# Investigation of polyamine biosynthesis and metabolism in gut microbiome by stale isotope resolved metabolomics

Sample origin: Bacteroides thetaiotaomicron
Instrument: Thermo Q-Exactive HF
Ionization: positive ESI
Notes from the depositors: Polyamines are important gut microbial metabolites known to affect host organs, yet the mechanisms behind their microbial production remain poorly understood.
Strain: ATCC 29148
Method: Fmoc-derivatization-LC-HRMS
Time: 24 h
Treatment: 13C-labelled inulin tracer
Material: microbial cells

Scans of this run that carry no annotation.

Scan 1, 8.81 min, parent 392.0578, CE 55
strong (>30%): 165.0701
medium (5-30%): 139.9795 149.0237 179.0858 239.0155 252.9949 268.9898 271.0055 288.0470 308.0735

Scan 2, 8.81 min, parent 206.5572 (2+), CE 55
strong (>30%): 115.9647 178.0781 179.0861
medium (5-30%): 55.6733 56.6752 60.9171 88.0224 106.8098 150.0269 211.9197

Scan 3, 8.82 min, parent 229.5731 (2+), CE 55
strong (>30%): 172.0283 178.0779 179.0857
medium (5-30%): 56.9656 70.0659 154.0177 180.0891 190.0388 208.0494
weak (<5%): 188.0233

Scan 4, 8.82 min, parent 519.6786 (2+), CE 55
strong (>30%): 178.0779 179.0858
medium (5-30%): 114.0554 180.0891 241.0537 255.0331 259.0642 273.0435 292.1009
weak (<5%): 324.0905

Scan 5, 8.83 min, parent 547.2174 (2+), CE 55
strong (>30%): 178.0779 179.0858
medium (5-30%): 180.0891 259.0963 273.0444 356.1498
weak (<5%): 204.0758 241.0523 241.0859 292.1010

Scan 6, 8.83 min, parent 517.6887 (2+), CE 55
strong (>30%): 178.0779 179.0858
medium (5-30%): 114.0553 116.0709 128.0559 146.0663 180.0891 306.1339 308.1132
weak (<5%): 156.0507

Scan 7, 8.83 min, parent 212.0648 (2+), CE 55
strong (>30%): 70.0659 122.0841 178.0778 179.0859
medium (5-30%): 86.0969 98.0606 160.0553 169.0761 176.0214 180.0890

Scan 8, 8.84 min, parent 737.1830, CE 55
strong (>30%): 165.0700
medium (5-30%): 70.0659 132.9866 166.0735 178.0779 179.0858 298.0570
weak (<5%): 133.9945 177.9843 179.9998

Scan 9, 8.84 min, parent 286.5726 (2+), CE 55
strong (>30%): 153.0702 178.0779 179.0860 197.0599 241.0538 273.0435
medium (5-30%): 56.9656 152.0623 172.0284 255.0330

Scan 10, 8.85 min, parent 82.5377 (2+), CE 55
strong (>30%): 56.9656
medium (5-30%): 55.0551 67.5107 71.0299 76.5159 79.0188 80.0350 80.7641 82.5378 100.0248

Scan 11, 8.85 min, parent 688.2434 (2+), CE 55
strong (>30%): 178.0780 179.0859
medium (5-30%): 114.0554 180.0892 241.0538 255.0332 259.0645 273.0436 292.1011 360.1208

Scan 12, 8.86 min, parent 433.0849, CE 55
strong (>30%): 165.0701 178.0780 179.0859
medium (5-30%): 139.9795 180.0892 239.0157 268.9895 271.0055 288.0467 308.0735

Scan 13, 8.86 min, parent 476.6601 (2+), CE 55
strong (>30%): 178.0779 179.0858
medium (5-30%): 134.0967 180.0892 241.0538 273.0435 292.1011
weak (<5%): 70.0659 128.0559 271.0640

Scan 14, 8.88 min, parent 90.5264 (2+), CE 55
strong (>30%): 113.9640
medium (5-30%): 56.9657 65.0394 68.6359 72.9380 77.7394 87.0049 115.9646 116.9723 131.9746

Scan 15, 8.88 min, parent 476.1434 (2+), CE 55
strong (>30%): 178.0779 179.0858
medium (5-30%): 128.0559 180.0891 241.0537 255.0328 259.0645 273.0436 292.1007
weak (<5%): 271.0641

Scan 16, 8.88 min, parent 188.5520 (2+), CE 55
strong (>30%): 154.0177 172.0283 178.0780 179.0861 196.0522
medium (5-30%): 56.9656 99.0447 128.9511 168.0572 180.0891

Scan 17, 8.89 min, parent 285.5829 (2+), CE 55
strong (>30%): 178.0779 179.0860
medium (5-30%): 56.9657 153.0701 154.0177 172.0283 180.0891 190.0389 197.0600 273.0436

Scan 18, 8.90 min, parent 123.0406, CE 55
strong (>30%): 66.0145 72.9380 79.0550 81.0705 82.9288 85.9324 90.9486 95.0497 100.0249 100.9393

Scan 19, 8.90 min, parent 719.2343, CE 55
strong (>30%): 70.0659 178.0779 179.0858
medium (5-30%): 158.0393 160.0349 165.0699 178.0456 180.0891 196.0564
weak (<5%): 273.0435

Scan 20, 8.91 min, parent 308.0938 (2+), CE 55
strong (>30%): 178.0779 179.0859
medium (5-30%): 153.0701 172.0281 180.0891 190.0390 197.0599 241.0537 255.0329 273.0435

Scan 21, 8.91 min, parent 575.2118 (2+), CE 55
strong (>30%): 178.0779 179.0857
medium (5-30%): 158.0394 180.0890 257.0389 273.0436
weak (<5%): 114.0553 241.0537 271.0969 475.1547

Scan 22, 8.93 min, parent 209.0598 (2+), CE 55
strong (>30%): 154.0176 178.0778 179.0858
medium (5-30%): 56.9656 136.0071 153.0699 172.0282 180.0890 181.0649 190.0389

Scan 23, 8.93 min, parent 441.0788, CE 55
strong (>30%): 165.0701 179.0862
medium (5-30%): 132.9867 166.0733 178.0779 180.0893 298.0572
weak (<5%): 70.0659 191.0774 203.0293

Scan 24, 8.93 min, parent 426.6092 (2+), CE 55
strong (>30%): 178.0779 179.0858
medium (5-30%): 125.0155 154.0177 167.0856 172.0282 180.0891 190.0388 241.0535 273.0435

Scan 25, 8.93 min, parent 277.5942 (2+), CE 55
strong (>30%): 178.0779 179.0858 255.0604
medium (5-30%): 81.0705 93.0704 156.0507 158.0666 165.0703 185.0710 254.0525

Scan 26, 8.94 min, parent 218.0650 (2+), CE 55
strong (>30%): 141.9952 178.0776 179.0860
medium (5-30%): 68.0503 70.0660 72.9380 160.0059 177.0704 180.0891 208.9244

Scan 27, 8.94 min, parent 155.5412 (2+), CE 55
strong (>30%): 72.9379 90.9483 113.9641 131.9744
medium (5-30%): 108.9587
weak (<5%): 56.9657 70.0658 82.0657 127.0868 207.2862

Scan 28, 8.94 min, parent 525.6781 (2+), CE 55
strong (>30%): 178.0779 179.0858 241.0537 273.0435
medium (5-30%): 114.0553 180.0891 255.0330 259.0644 292.1010 324.0909

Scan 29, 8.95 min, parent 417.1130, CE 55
strong (>30%): 179.0857 241.0536 273.0435
medium (5-30%): 119.0858 178.0779 255.0329 259.0645 291.0542 292.1011 296.0597

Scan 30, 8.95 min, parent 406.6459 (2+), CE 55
strong (>30%): 178.0779 179.0858
medium (5-30%): 70.0659 180.0890 197.0597 241.0534 273.0436 320.9857
weak (<5%): 114.0554 154.9076

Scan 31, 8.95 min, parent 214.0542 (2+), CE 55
strong (>30%): 56.9656 70.0659 144.0333 153.0387 165.0700 166.0780 167.0861 194.0727
medium (5-30%): 135.0282 155.5413

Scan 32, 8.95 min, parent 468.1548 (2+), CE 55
strong (>30%): 178.0779 179.0858
medium (5-30%): 70.0659 128.0560 146.0663 180.0891 306.1340
weak (<5%): 156.0506 167.0859 308.1133

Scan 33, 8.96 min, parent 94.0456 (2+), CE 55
strong (>30%): 91.0017 121.9581 123.9551 130.9583 148.9689 150.9659
medium (5-30%): 67.0551 71.0299 92.0003 171.9847

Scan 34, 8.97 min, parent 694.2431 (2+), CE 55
strong (>30%): 178.0779 179.0857 241.0537 273.0434
medium (5-30%): 114.0553 180.0890 255.0329 259.0641 292.1010 324.0908

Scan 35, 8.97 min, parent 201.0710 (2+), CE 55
strong (>30%): 178.0779 179.0858
medium (5-30%): 128.0559 145.0232 146.0663 154.0283 156.0507 172.0456 180.0891 190.0564

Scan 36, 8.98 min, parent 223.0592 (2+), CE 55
strong (>30%): 56.9656 165.0701 178.0778 179.0860
medium (5-30%): 93.0705 166.0777 180.0891 194.0729 203.0703 225.0432

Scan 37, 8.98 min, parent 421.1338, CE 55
strong (>30%): 178.0779 179.0857
medium (5-30%): 158.0394 176.0501 180.0891 376.2594
weak (<5%): 57.0707 165.0702 209.1285 302.1865

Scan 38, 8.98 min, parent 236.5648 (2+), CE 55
strong (>30%): 178.0779 179.0859
medium (5-30%): 56.9656 83.9763 101.9868 160.0549 165.0701 167.0863 190.0388 191.0855

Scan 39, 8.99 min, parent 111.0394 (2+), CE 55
strong (>30%): 70.9426 202.2776
medium (5-30%): 68.9528 69.0705 77.7281 88.0051 88.9529 105.0036 105.5365 202.2661

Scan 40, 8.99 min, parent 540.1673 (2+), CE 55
strong (>30%): 178.0779 179.0858
medium (5-30%): 180.0891 241.0538 255.0330 259.0640 273.0435 292.1013
weak (<5%): 291.0542 324.0905

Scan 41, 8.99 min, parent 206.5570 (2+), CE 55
strong (>30%): 115.9645 154.9077 165.0703 166.0781 178.0782 179.0073 179.0861 194.0729 202.8619 304.8824

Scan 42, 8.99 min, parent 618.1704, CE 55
strong (>30%): 178.0778 179.0857
medium (5-30%): 148.0549 158.0394 176.0499 180.0891
weak (<5%): 70.0659 165.0702 255.0599 324.1179

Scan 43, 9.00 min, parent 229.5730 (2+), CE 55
strong (>30%): 172.0282 178.0778 179.0857
medium (5-30%): 56.9656 70.0659 154.0176 180.0890 190.0388 208.0493
weak (<5%): 188.0232

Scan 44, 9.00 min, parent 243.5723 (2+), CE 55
strong (>30%): 150.0075 165.0700 178.0779 179.0860
medium (5-30%): 56.9656 131.9969 166.0790 180.0889 194.0730 202.0990

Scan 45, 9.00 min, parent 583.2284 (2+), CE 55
strong (>30%): 178.0778 179.0857
medium (5-30%): 180.0892 241.0536 269.1169 273.0436 287.1278
weak (<5%): 176.0597 251.1072 313.1074

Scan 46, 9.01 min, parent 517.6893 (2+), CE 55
strong (>30%): 178.0779 179.0858
medium (5-30%): 114.0553 116.0710 128.0559 146.0662 180.0891 203.6187 306.1342
weak (<5%): 308.1131

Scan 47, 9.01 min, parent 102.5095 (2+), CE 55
strong (>30%): 97.0081
medium (5-30%): 60.9873 78.9977 120.0239
weak (<5%): 58.0660 60.9585 74.0972 99.0124 111.0236 143.0398

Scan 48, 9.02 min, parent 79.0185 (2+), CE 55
strong (>30%): 56.9656 68.6672 71.5381 74.5018 95.0496 97.0080 113.9639 131.9749 133.3060 140.8357

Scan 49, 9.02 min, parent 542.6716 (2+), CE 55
strong (>30%): 178.0778 179.0857
medium (5-30%): 114.0553 180.0891 241.0537 255.0327 259.0642 271.0638 273.0434 292.1012

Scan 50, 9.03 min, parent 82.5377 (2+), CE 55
strong (>30%): 56.9656 71.0298
medium (5-30%): 55.0551 56.0503 67.5106 71.5302 76.5159 80.0350 82.5377 100.0249

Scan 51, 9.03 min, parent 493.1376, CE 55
strong (>30%): 178.0778 179.0858
medium (5-30%): 180.0890 241.0536 242.0569 255.0328 259.0644 273.0434 274.0466 291.0544

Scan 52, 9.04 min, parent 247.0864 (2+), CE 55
strong (>30%): 179.0857
medium (5-30%): 128.0020 158.0127 165.0699 166.0782 176.0230 178.0779 180.0891 194.0731 247.0867

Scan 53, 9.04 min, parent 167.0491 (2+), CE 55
strong (>30%): 152.0622 165.0700
medium (5-30%): 55.9352 84.9603 113.9638 128.9509 194.0730 203.1628 304.8741
weak (<5%): 169.0654

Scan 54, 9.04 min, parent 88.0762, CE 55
strong (>30%): 88.0763
weak (<5%): 70.0659 72.9987

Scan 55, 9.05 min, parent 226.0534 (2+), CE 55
strong (>30%): 178.0778 179.0857
medium (5-30%): 56.9656 128.0021 146.0125 158.0125 176.0232 180.0890
weak (<5%): 109.9917 199.0389

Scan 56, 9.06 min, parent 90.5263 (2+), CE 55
strong (>30%): 72.9379 87.0047 113.9639 131.9746
medium (5-30%): 55.2202 56.9658 65.4626 68.8152 81.1176 97.0099

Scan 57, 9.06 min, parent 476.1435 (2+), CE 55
strong (>30%): 178.0778 179.0858
medium (5-30%): 180.0890 241.0537 255.0330 259.0643 271.0641 273.0434 292.1010
weak (<5%): 324.0907

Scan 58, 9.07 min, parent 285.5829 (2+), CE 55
strong (>30%): 178.0778 179.0858
medium (5-30%): 56.9656 154.0177 172.0281 180.0891 188.0231 190.0388 208.0492
weak (<5%): 206.0336

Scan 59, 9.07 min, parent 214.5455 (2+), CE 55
strong (>30%): 70.0659 104.0534 144.0333 165.0701 166.0780 178.0778 179.0859
medium (5-30%): 155.5415 167.0861 204.4798

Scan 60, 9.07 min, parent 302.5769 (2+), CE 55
strong (>30%): 178.0778 179.0858
medium (5-30%): 56.9656 57.0707 128.0021 130.0178 146.0124 165.0699 180.0892 224.0264

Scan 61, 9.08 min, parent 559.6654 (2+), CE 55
strong (>30%): 178.0778 179.0858 273.0434
medium (5-30%): 180.0891 241.0536 253.0537 255.0331 259.0643 271.0641 292.1010

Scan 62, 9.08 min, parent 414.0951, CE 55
strong (>30%): 119.0858 134.0394 178.0779 179.0858
medium (5-30%): 61.0114 116.0290 132.0238 157.0554 180.0891 304.8702

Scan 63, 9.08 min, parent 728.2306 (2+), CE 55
strong (>30%): 178.0778 179.0857
medium (5-30%): 165.0700 180.0891 241.0536 255.0331 259.0642 271.0642 273.0435 292.1009

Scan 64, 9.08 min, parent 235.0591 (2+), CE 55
strong (>30%): 56.9656 135.0281 144.0334 165.0698 166.0782 167.0858 178.0779 179.0860
medium (5-30%): 153.0387 155.5414

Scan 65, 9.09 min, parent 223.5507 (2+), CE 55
strong (>30%): 128.0021 178.0778 179.0858
medium (5-30%): 56.9656 93.0704 146.0125 158.0126 165.0702 176.0231 180.0891

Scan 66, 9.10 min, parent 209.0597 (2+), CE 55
strong (>30%): 154.0176 172.0282 178.0778 179.0857 181.0648
medium (5-30%): 56.9656 136.0071 153.0700 180.0889 190.0387

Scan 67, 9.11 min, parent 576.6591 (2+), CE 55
strong (>30%): 178.0778 179.0858
medium (5-30%): 180.0891 241.0536 273.0436
weak (<5%): 253.0542 255.0326 259.0640 271.0638 304.8638

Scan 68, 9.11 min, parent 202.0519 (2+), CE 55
strong (>30%): 178.0778 179.0858
medium (5-30%): 128.0021 146.0125 156.0506 158.0126 176.0232 180.0891
weak (<5%): 56.9656 169.0287

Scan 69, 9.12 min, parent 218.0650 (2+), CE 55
strong (>30%): 141.9952 178.0780 179.0860 180.0891
medium (5-30%): 70.0659 160.0056 177.0700 186.9612 241.0158 304.8789

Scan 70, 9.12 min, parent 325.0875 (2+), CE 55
strong (>30%): 178.0779 179.0858
medium (5-30%): 56.9656 180.0891 202.4147
weak (<5%): 81.0705 86.0971 206.0158 224.0268 304.8800

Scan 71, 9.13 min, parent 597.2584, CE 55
strong (>30%): 178.0778 179.0857
medium (5-30%): 84.0815 180.0889
weak (<5%): 70.0658 119.0859 156.0807 168.0807 224.1432 304.8653

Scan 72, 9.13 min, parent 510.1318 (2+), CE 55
strong (>30%): 178.0778 179.0857
medium (5-30%): 180.0890 224.0261 241.0536 273.0436
weak (<5%): 128.0556 203.3640 206.0160 304.8753

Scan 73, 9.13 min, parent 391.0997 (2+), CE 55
strong (>30%): 178.0778 179.0858
medium (5-30%): 56.9656 149.0234 165.0700 180.0890 224.0265 241.0536 273.0436
weak (<5%): 206.0163

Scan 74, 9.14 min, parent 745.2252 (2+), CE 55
strong (>30%): 178.0778 179.0857
medium (5-30%): 180.0889 241.0537 253.0538 255.0329 259.0643 271.0642 273.0435 292.1012

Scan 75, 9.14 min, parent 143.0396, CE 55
strong (>30%): 84.9603 97.0081 120.0239 138.0342
medium (5-30%): 70.0661 72.9378 78.9977 102.9706 113.9638 136.0551

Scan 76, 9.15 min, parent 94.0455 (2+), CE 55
strong (>30%): 67.0550 71.0298 91.0017 121.9582 130.9586 148.9688 150.9659
medium (5-30%): 80.9318 123.9549 171.9850

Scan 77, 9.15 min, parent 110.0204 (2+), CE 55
strong (>30%): 67.0550 68.9529 100.0250 105.0038 204.6062
medium (5-30%): 81.0706 86.9933 87.0047 107.4765 113.9641

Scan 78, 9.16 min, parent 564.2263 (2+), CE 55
strong (>30%): 178.0779 179.0858
medium (5-30%): 180.0891 229.0499 304.8770 330.1129
weak (<5%): 312.1025 340.0967 540.2509 568.2432

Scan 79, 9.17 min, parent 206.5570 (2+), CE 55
strong (>30%): 128.0021 178.0779 179.0861
medium (5-30%): 56.9656 107.0859 115.9644 146.0126 158.0128 176.0232 180.0890

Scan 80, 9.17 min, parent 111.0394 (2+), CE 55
strong (>30%): 202.8129 202.8240
medium (5-30%): 60.4164 69.0706 70.9425 71.4432 77.6773 88.0049 96.5314 166.7607

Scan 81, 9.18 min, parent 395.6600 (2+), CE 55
strong (>30%): 178.0779 179.0858
medium (5-30%): 86.0971 119.0859 129.1024 180.0891 330.1130
weak (<5%): 229.0499 273.0433 312.1021

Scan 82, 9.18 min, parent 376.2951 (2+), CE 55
strong (>30%): 57.0707 73.0291 81.0705 130.0865 209.1286 241.0537 273.0435 275.1754 283.2633 302.1864

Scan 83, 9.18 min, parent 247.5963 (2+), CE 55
strong (>30%): 56.9656 107.0860 135.0806 179.0858
medium (5-30%): 98.9759 128.0021 158.0127 176.0232 178.0779 180.0890

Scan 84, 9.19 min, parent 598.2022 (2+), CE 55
strong (>30%): 178.0778 179.0858
medium (5-30%): 119.0858 143.0017 180.0890 241.0537 273.0434
weak (<5%): 84.0815 161.0124 204.8449

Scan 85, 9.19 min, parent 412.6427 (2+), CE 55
strong (>30%): 178.0779 179.0858
medium (5-30%): 98.9758 116.9863 119.0859 133.0650 143.0017 161.0123 180.0891 273.0435

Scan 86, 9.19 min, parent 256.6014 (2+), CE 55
strong (>30%): 55.0551 67.0549 69.0706 81.0705 95.0860 107.0859 109.1017 178.0777 179.0859
medium (5-30%): 83.0862

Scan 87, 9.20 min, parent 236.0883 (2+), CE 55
strong (>30%): 56.9656 107.0860 178.0778 179.0858
medium (5-30%): 105.0703 134.0395 135.0803 186.0439 203.7848 304.8800

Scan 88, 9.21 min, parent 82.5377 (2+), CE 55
strong (>30%): 56.9656 71.0298
medium (5-30%): 55.0550 58.5054 67.5106 76.5159 79.0186 80.0350 82.5377 100.0247

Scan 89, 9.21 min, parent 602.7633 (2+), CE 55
strong (>30%): 119.0858 178.0779 179.0858
medium (5-30%): 91.0547 107.0861 143.0017 161.0122 180.0890 330.1131 338.0813

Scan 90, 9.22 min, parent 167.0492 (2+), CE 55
strong (>30%): 84.9604 151.0630 165.0701
medium (5-30%): 55.9352 56.9657 102.9708 120.0809 120.9813 128.9511 152.0617

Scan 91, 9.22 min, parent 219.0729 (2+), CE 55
strong (>30%): 107.0859 178.0780 179.0859 203.1436
medium (5-30%): 55.0551 56.9656 165.0700 180.0890 207.9118 211.0817

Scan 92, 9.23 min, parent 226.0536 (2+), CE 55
strong (>30%): 178.0779 179.0858
medium (5-30%): 56.9656 128.0021 146.0126 158.0126 176.0231 180.0890
weak (<5%): 107.0860 135.0807

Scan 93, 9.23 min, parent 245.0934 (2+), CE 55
strong (>30%): 70.0658 120.0811 161.9671 179.0860
medium (5-30%): 98.0604 143.9567 154.0740 178.0780 184.9829 198.1282

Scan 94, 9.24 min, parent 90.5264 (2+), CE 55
strong (>30%): 87.0046 113.9641
medium (5-30%): 56.9656 65.0394 71.5256 72.9380 88.0049 115.9645 117.9597 131.9746

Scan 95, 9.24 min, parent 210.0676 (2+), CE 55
strong (>30%): 56.9656 178.0778 179.0858
medium (5-30%): 146.0490 154.0178 156.0334 172.0282 174.0440 180.0890 181.0648

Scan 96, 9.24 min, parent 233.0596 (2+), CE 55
strong (>30%): 130.0653 178.0778 179.0858
medium (5-30%): 56.9656 180.0891 215.0491 241.0537 243.0443 261.0546 273.0433

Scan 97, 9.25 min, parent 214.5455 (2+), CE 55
strong (>30%): 178.0777 179.0859
medium (5-30%): 56.9657 70.0659 104.0533 159.1170 165.0703 180.0889 207.5695 304.8730

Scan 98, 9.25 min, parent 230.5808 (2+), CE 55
strong (>30%): 178.0779 179.0858
medium (5-30%): 56.9656 146.0490 156.0333 172.0282 174.0440 180.0891 185.0711 192.0545

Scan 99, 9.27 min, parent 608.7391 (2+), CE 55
strong (>30%): 178.0779 179.0858
medium (5-30%): 180.0891 194.1178 312.1020 330.1127
weak (<5%): 119.0859 229.0498 340.0970 568.2444

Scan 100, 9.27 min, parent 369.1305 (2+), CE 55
strong (>30%): 178.0778 179.0859
medium (5-30%): 56.9656 144.0333 180.0891 192.0545 210.0649 241.0534 273.0434
weak (<5%): 121.0650
